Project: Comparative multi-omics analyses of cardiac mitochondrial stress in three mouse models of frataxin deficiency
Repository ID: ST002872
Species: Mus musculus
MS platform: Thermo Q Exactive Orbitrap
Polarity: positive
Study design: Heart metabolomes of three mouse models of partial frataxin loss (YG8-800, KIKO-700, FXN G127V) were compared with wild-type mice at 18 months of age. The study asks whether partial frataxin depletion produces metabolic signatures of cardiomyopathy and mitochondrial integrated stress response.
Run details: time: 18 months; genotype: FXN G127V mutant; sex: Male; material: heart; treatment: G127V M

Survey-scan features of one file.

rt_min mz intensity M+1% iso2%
3.00 225.133 2.3e4 - -
3.02 178.050 2.3e4 - -
3.04 131.082 2.4e5 - -
3.04 114.070 3.6e4 - -
3.06 374.254 2.6e4 - -
3.09 157.097 4.0e4 - -
3.09 188.074 2.9e4 - -
3.09 158.190 2.8e4 - -
3.11 162.113 1.1e5 - -
3.11 234.149 2.7e4 - -
3.13 190.107 4.4e4 - -
3.13 446.260 2.4e4 - -
3.20 218.970 7.3e4 - -
3.20 124.052 3.0e4 - -
3.20 303.947 2.6e4 - -
3.24 87.092 3.3e4 - -
3.24 208.154 2.4e4 - -
3.26 299.101 3.8e4 - -
3.26 114.062 3.8e4 - -
3.26 130.061 2.6e4 - -
3.26 291.112 2.5e4 - -
3.26 256.176 2.5e4 - -
3.26 140.143 2.4e4 - -
3.26 179.082 2.3e4 - -
3.28 416.374 4.0e4 - -
3.28 261.105 2.8e4 - -
3.28 130.123 2.5e4 - -
3.28 127.123 2.5e4 - -
3.28 202.969 2.5e4 - -
3.31 360.034 3.2e4 - -
3.33 81.046 3.9e4 - -
3.33 259.190 2.4e4 - -
3.33 178.036 2.4e4 - -
3.35 150.066 3.4e4 - -
3.35 250.217 2.4e4 - -
3.37 261.189 2.6e5 9 -
3.37 338.051 2.3e5 14 -
3.37 114.070 3.8e4 - -
3.39 123.061 5.2e4 - -
3.39 206.190 3.8e4 - -
